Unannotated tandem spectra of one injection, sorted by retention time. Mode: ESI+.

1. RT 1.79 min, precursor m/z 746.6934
MZ: [122.9248, 190.9121, 206.8860, 258.9000, 274.8735, 290.8473, 342.8621, 358.8364, 426.8233]
i: [67, 27, 58, 14, 100, 40, 5, 7, 6]

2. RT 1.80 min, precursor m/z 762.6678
MZ: [122.9249, 190.9125, 206.8864, 222.9888, 274.8735, 274.9013, 290.8474, 358.8351, 426.8209, 442.7951, 581.4244, 623.2130]
i: [63, 18, 83, 7, 100, 7, 92, 10, 5, 8, 6, 5]

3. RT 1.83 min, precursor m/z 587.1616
MZ: [293.0545, 311.0651, 455.1076, 587.1611]
i: [42, 24, 100, 26]

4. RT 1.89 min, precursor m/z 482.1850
MZ: [85.0292, 138.0549, 140.0683, 145.0495, 191.0393, 200.0444, 221.0500, 230.0546, 250.0692, 259.0764, 272.0657, 281.0706, 311.0779, 345.2262, 362.0975, 441.0917]
i: [4, 10, 100, 3, 6, 10, 8, 17, 2, 6, 9, 28, 10, 4, 14, 3]

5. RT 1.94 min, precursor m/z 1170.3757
MZ: [152.0568, 284.0992, 287.0554, 433.1119]
i: [100, 13, 12, 9]

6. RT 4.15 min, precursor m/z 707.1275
MZ: [147.0444, 216.9809, 218.9738, 234.9901, 260.9848, 264.9793, 272.9845, 287.0005, 337.0372, 345.0058, 363.0166, 378.0276, 379.0270, 381.0273]
i: [5, 3, 2, 21, 7, 2, 7, 5, 4, 4, 100, 5, 5, 41]

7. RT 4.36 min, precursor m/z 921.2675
MZ: [71.0498, 85.0289, 129.0549, 407.0776, 449.0870, 467.0979, 613.1564]
i: [4, 6, 3, 3, 28, 100, 16]

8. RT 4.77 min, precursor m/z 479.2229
MZ: [69.0708, 85.0291, 97.0291, 113.0240, 127.0394, 131.0341, 145.0502, 159.0291, 175.1490, 303.0502, 305.0547, 316.1622, 317.0657, 325.1665, 325.6674, 331.8272, 333.7991, 389.1904, 393.1585, 397.1890, 398.1968, 435.1685, 470.2155, 479.2290]
i: [4, 16, 3, 3, 2, 2, 4, 3, 4, 100, 3, 2, 25, 7, 2, 2, 2, 4, 3, 3, 6, 2, 9, 11]

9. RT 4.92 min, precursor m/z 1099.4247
MZ: [82.9376, 83.0500, 95.0857, 111.0444, 129.0551, 145.8912, 157.8104, 161.1327, 179.1433, 179.9247, 197.1532, 236.1797, 259.8071, 277.7384, 287.0552, 309.7791, 325.2006, 333.7857, 333.8192, 333.9060, 343.2113, 375.7390, 402.2014, 433.1126, 543.0042, 679.2786, 797.8777, 1068.5404]
i: [2, 4, 3, 7, 3, 3, 2, 5, 11, 2, 2, 3, 2, 2, 100, 3, 7, 3, 5, 3, 5, 2, 2, 26, 3, 3, 3, 3]

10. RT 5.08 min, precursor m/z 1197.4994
MZ: [83.0498, 85.0292, 111.0444, 129.0549, 195.1383, 275.2008, 287.0552, 293.2119, 323.1840, 403.2488, 421.2584, 433.1135]
i: [4, 3, 7, 4, 2, 14, 100, 3, 2, 3, 2, 29]

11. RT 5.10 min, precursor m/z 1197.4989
MZ: [83.0499, 85.0290, 111.0445, 120.8901, 129.0549, 195.1388, 257.1896, 275.2010, 287.0553, 287.1652, 293.2100, 403.2493, 433.1142, 747.6841, 770.4384, 949.7239]
i: [5, 3, 7, 2, 5, 3, 2, 14, 100, 3, 3, 5, 30, 4, 3, 3]

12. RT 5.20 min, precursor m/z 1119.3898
MZ: [287.0557, 288.0580, 331.0998, 379.1731, 541.2262, 541.3098, 687.2839, 827.2783, 973.3322, 1119.3899]
i: [4, 2, 2, 5, 38, 2, 80, 2, 32, 100]

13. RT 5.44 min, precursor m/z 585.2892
MZ: [50.0247, 93.9387, 151.1355, 174.9843, 181.9396, 333.8134, 333.8467, 467.2599, 477.4265, 497.2380, 585.2878]
i: [2, 2, 2, 2, 2, 4, 4, 3, 2, 11, 100]

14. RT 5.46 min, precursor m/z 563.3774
MZ: [54.9718, 177.0884, 193.1198, 207.0991, 223.1306, 253.1408, 257.0849, 259.1417, 283.1523, 315.2043, 329.1932, 383.2243, 418.2779, 514.7825]
i: [3, 100, 9, 96, 55, 71, 4, 4, 24, 4, 17, 5, 4, 4]

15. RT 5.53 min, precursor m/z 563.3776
MZ: [82.9194, 85.1024, 131.1067, 161.1012, 177.0885, 193.1203, 204.1440, 207.0993, 223.1304, 253.1408, 283.1517, 299.1821, 329.1945, 333.8193, 333.8564, 369.2243, 490.8386, 530.0019, 544.0370]
i: [4, 4, 4, 3, 100, 14, 4, 94, 46, 71, 20, 4, 17, 7, 8, 6, 4, 4, 4]

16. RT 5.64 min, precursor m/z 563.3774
MZ: [78.0625, 78.8870, 82.9256, 131.1066, 136.0362, 177.0884, 193.1204, 207.0992, 223.1303, 251.1259, 253.1406, 253.1669, 271.2722, 283.1518, 299.1836, 329.1927, 333.8138, 333.8496, 369.2227, 369.9018, 448.6917]
i: [2, 3, 4, 4, 3, 89, 11, 100, 55, 3, 65, 3, 3, 23, 5, 13, 5, 7, 7, 3, 3]

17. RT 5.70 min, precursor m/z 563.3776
MZ: [82.9232, 177.0885, 193.1200, 207.0991, 223.1302, 253.1406, 283.1520, 299.1822, 304.9734, 329.1940, 333.8105, 333.8487, 369.2262, 438.1422]
i: [4, 99, 16, 100, 53, 79, 24, 6, 4, 14, 5, 9, 4, 4]

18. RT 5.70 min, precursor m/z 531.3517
MZ: [54.0563, 57.0559, 82.9258, 107.8957, 160.0221, 177.0887, 193.1197, 207.0994, 223.1309, 253.1411, 312.3873, 333.8439, 333.8957, 351.9958, 531.3510]
i: [2, 2, 2, 2, 2, 19, 4, 10, 13, 6, 2, 7, 3, 2, 100]

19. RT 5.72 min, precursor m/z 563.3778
MZ: [59.0499, 177.0885, 193.1207, 207.0991, 223.1304, 253.1409, 253.1674, 283.1524, 329.1927, 369.2206, 375.1326, 544.5797]
i: [3, 96, 12, 100, 50, 68, 5, 23, 14, 4, 4, 6]

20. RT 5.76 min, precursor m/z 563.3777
MZ: [175.9619, 177.0885, 192.8348, 193.1193, 207.0992, 223.1305, 247.0461, 253.1407, 283.1527, 329.1942, 369.2260]
i: [3, 99, 3, 10, 100, 53, 3, 75, 20, 12, 5]

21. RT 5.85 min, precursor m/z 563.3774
MZ: [55.0549, 63.9250, 71.0500, 79.0432, 82.9187, 85.0290, 131.1064, 177.0885, 193.1198, 207.0992, 223.1302, 239.2735, 253.1409, 283.1517, 299.1794, 329.1949, 333.8408, 333.8774, 369.2233, 506.0067]
i: [3, 3, 4, 3, 3, 7, 3, 98, 13, 100, 49, 4, 75, 24, 5, 14, 9, 8, 6, 4]

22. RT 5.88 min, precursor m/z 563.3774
MZ: [59.0501, 79.9591, 82.9227, 85.0294, 140.1156, 177.0884, 193.1204, 207.0993, 223.1308, 253.1410, 283.1516, 297.1681, 299.1822, 329.1913, 333.8428, 333.8778, 338.1006, 369.2255, 397.3671]
i: [3, 3, 4, 4, 4, 95, 13, 100, 47, 71, 25, 4, 8, 17, 8, 8, 3, 6, 4]

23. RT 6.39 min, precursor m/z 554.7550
MZ: [93.8654, 95.0856, 109.1016, 120.9698, 121.0286, 135.1171, 161.1342, 203.1808, 324.1016, 335.0289, 481.0876, 482.0882, 534.2383, 534.7438, 541.1041, 543.2455, 543.7468]
i: [4, 5, 5, 5, 100, 6, 5, 5, 6, 8, 57, 7, 36, 13, 9, 36, 12]

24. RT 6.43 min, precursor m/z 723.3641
MZ: [241.1118, 259.1220, 267.0903, 285.1012, 303.1118, 495.2270]
i: [2, 3, 5, 36, 24, 100]

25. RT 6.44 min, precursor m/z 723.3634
MZ: [241.1109, 259.1231, 267.0903, 285.1011, 303.1115, 495.2270]
i: [2, 3, 5, 34, 22, 100]

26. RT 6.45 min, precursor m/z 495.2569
MZ: [241.1112, 259.1219, 267.0902, 285.1011, 303.1117, 308.1178, 477.2146, 495.2514]
i: [10, 7, 12, 72, 39, 3, 2, 100]

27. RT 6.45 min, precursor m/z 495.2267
MZ: [65.0214, 79.8910, 223.1016, 241.1107, 259.1224, 267.0898, 285.1010, 285.1315, 303.1119, 308.1135, 477.2435]
i: [2, 2, 4, 16, 14, 15, 100, 6, 55, 3, 4]

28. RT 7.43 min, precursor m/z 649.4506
MZ: [59.0500, 131.1069, 177.0886, 193.1199, 207.0992, 223.1304, 253.1410, 269.1733, 283.1521, 297.1675, 299.1834, 339.2151, 369.2252]
i: [3, 6, 92, 33, 47, 100, 62, 8, 4, 2, 10, 3, 4]

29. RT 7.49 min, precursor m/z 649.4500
MZ: [59.0500, 131.1069, 177.0885, 193.1199, 207.0991, 223.1304, 251.1256, 253.1409, 269.1721, 283.1518, 299.1828, 369.2246]
i: [4, 5, 93, 34, 51, 100, 2, 62, 8, 4, 9, 5]

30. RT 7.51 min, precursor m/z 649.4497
MZ: [59.0500, 131.1069, 177.0885, 193.1198, 207.0990, 223.1303, 251.1252, 253.1408, 269.1723, 283.1514, 297.1679, 299.1828, 339.2129, 369.2244]
i: [4, 6, 94, 38, 53, 100, 2, 61, 9, 5, 3, 9, 2, 6]

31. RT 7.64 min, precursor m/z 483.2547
MZ: [337.1597, 423.2330, 455.2605, 483.2542]
i: [100, 56, 4, 97]

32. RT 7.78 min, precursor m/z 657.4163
MZ: [509.3063, 595.3795, 657.4153]
i: [100, 47, 13]

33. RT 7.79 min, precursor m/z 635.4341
MZ: [59.0499, 131.1070, 163.0728, 177.0885, 179.1041, 193.1198, 207.0991, 209.1143, 223.1303, 239.1252, 251.1257, 253.1408, 255.1564, 269.1364, 269.1725, 283.1505, 285.1683, 293.1729, 295.1880, 299.1825, 325.1987, 339.2139, 341.2290, 369.2260, 371.2388]
i: [4, 5, 16, 100, 21, 31, 43, 7, 76, 21, 3, 44, 3, 2, 4, 2, 4, 2, 8, 3, 6, 2, 3, 3, 4]

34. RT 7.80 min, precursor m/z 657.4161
MZ: [509.3064, 595.3793, 657.4125]
i: [64, 100, 24]

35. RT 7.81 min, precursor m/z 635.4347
MZ: [59.0499, 131.1070, 163.0730, 177.0885, 179.1044, 193.1197, 207.0992, 209.1144, 223.1304, 239.1256, 251.1255, 253.1408, 255.1588, 265.1769, 269.1357, 269.1722, 283.1513, 285.1656, 295.1885, 299.1826, 325.1986, 339.2135, 341.2292, 369.2245, 371.2401, 411.2713]
i: [4, 5, 8, 100, 15, 31, 50, 4, 76, 15, 3, 46, 3, 2, 4, 4, 5, 5, 16, 6, 9, 3, 3, 3, 7, 2]

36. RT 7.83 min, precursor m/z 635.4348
MZ: [74.0694, 131.1071, 163.0719, 177.0885, 179.1046, 193.1198, 207.0991, 223.1302, 239.1249, 246.2559, 253.1408, 265.1753, 283.1532, 295.1884, 299.1828, 325.1983, 341.2307, 371.2396, 632.9799]
i: [4, 4, 5, 100, 9, 31, 47, 64, 8, 5, 53, 4, 5, 13, 7, 8, 5, 5, 5]

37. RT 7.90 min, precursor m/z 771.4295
MZ: [98.1049, 131.1403, 173.0960, 184.0739, 191.1068, 221.1887, 313.1428, 323.1273, 325.1417, 353.8256, 513.2626, 515.2803, 545.2495, 557.2565, 559.2665, 561.2796, 589.2797, 591.2947, 609.3054, 621.2988, 664.6602, 728.2970]
i: [5, 6, 7, 14, 12, 6, 6, 8, 12, 5, 11, 13, 100, 25, 19, 12, 20, 24, 6, 26, 6, 8]

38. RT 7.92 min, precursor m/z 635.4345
MZ: [131.1072, 163.0728, 177.0885, 179.1040, 193.1200, 207.0986, 209.1152, 223.1083, 223.1303, 239.1248, 251.1266, 253.1407, 255.1559, 269.1354, 269.1724, 285.1666, 293.1723, 297.1680, 307.1894, 325.1997, 339.2133, 355.2091, 357.2231, 369.2259, 484.9149, 498.9338, 512.9483, 554.9974]
i: [5, 21, 98, 36, 29, 43, 17, 5, 100, 31, 5, 37, 9, 6, 7, 10, 5, 5, 4, 6, 7, 5, 4, 7, 5, 87, 27, 19]

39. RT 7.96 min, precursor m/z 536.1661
MZ: [73.0477, 91.0581, 149.0452, 167.0556, 223.0637, 239.0952, 281.0512, 299.0620, 344.9764, 359.0289, 415.0371, 503.1078]
i: [2, 7, 9, 28, 5, 9, 10, 100, 11, 12, 20, 7]

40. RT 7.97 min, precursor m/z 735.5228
MZ: [59.0501, 131.1066, 177.0885, 184.0737, 193.1199, 207.0993, 209.1516, 223.1304, 239.1620, 253.1409, 267.1569, 269.1721, 297.1678, 309.2043, 339.2139, 455.2990]
i: [5, 5, 80, 9, 72, 22, 3, 100, 6, 27, 3, 19, 2, 3, 3, 2]

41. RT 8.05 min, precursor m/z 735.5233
MZ: [59.0501, 75.0453, 131.1070, 177.0885, 184.0740, 185.0770, 193.1200, 207.0993, 209.1505, 223.1304, 239.1614, 251.1262, 253.1410, 254.2969, 267.1557, 269.1728, 309.2036, 320.3480, 339.2145, 343.0203, 369.2265, 673.8481]
i: [3, 2, 6, 77, 16, 4, 70, 24, 3, 100, 4, 3, 18, 2, 3, 13, 3, 2, 3, 2, 2, 3]

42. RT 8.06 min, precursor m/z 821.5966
MZ: [59.0500, 131.1070, 177.0885, 179.1038, 193.1199, 207.0991, 209.1512, 223.1304, 239.1616, 253.1407, 267.1563, 309.2033, 339.2138]
i: [5, 6, 62, 2, 100, 6, 11, 62, 16, 2, 4, 5, 2]

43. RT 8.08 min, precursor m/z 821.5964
MZ: [59.0500, 131.1070, 177.0885, 179.1045, 193.1199, 207.0992, 209.1511, 223.1304, 239.1616, 253.1404, 267.1573, 309.2038]
i: [5, 6, 65, 2, 100, 6, 13, 62, 18, 2, 4, 4]

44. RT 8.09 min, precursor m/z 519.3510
MZ: [59.0501, 91.0581, 109.1013, 131.1070, 149.0452, 163.0729, 167.0553, 177.0885, 179.1043, 193.1199, 207.0992, 209.1148, 223.1301, 225.0427, 239.0990, 239.1250, 253.1410, 255.1567, 281.0512, 283.1518, 285.1673, 293.1714, 299.0617, 325.1985, 344.9765, 359.0272, 371.2413, 415.0381]
i: [3, 4, 2, 4, 4, 100, 11, 39, 24, 5, 27, 62, 19, 3, 3, 41, 17, 14, 2, 6, 9, 2, 31, 20, 7, 4, 3, 3]

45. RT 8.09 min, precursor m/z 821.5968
MZ: [59.0500, 131.1069, 177.0885, 193.1199, 207.0993, 209.1511, 223.1304, 239.1616, 253.1408, 267.1568, 309.2035]
i: [5, 6, 63, 100, 5, 12, 63, 18, 3, 4, 5]

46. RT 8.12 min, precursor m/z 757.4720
MZ: [86.0969, 184.0736, 185.0772, 757.4694]
i: [2, 74, 10, 100]

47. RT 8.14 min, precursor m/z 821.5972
MZ: [59.0500, 131.1069, 177.0885, 179.1043, 193.1199, 207.0993, 209.1514, 223.1304, 239.1616, 253.1413, 267.1572, 309.2043, 821.6080]
i: [5, 4, 59, 3, 100, 7, 12, 65, 18, 4, 4, 5, 4]

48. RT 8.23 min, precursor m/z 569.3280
MZ: [423.2329, 509.3065, 541.3325, 569.3273]
i: [100, 11, 2, 73]

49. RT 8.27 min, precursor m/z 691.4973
MZ: [59.0501, 131.1068, 177.0886, 179.1039, 193.1199, 207.0992, 209.1516, 223.1305, 233.0918, 239.1617, 253.1410, 265.1773, 267.1568, 269.1725, 293.1714, 295.1880, 311.2193, 339.2153, 341.2287, 369.2249, 411.2716, 481.2566, 499.2675, 561.2247, 635.2949]
i: [4, 4, 100, 5, 74, 30, 2, 87, 8, 4, 17, 4, 2, 7, 2, 21, 4, 2, 3, 2, 2, 54, 6, 8, 9]

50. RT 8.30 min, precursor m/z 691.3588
MZ: [120.9268, 177.0886, 179.1039, 193.1201, 207.0990, 223.1306, 233.0905, 235.1332, 253.1401, 265.1776, 295.1868, 315.1389, 481.2576, 499.2674, 561.2225, 635.2946, 691.3574]
i: [2, 26, 3, 17, 5, 16, 2, 2, 4, 2, 4, 2, 20, 3, 3, 5, 100]

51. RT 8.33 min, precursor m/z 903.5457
MZ: [135.0808, 173.0957, 177.0885, 187.1116, 191.1068, 193.1199, 203.1057, 205.1224, 207.0990, 223.1304, 235.1320, 253.1409, 283.1511, 329.1939, 369.2242, 543.2733, 559.2674, 561.2815, 591.2884, 605.3058, 635.3224, 645.3412, 647.3566, 657.3403, 659.3580, 677.3668, 689.3632, 721.3932]
i: [9, 7, 92, 8, 100, 9, 7, 16, 84, 33, 6, 74, 29, 42, 6, 6, 6, 7, 7, 6, 7, 26, 8, 6, 7, 12, 16, 9]

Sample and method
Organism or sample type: Melilotus officinalis
MS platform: Orbitrap Fusion
Study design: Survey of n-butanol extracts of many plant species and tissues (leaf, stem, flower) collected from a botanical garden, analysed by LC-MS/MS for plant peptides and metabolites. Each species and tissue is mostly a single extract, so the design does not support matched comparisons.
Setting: botanical garden, adult live plants
Material: leaf
Study: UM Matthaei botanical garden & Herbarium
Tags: Plant peptides
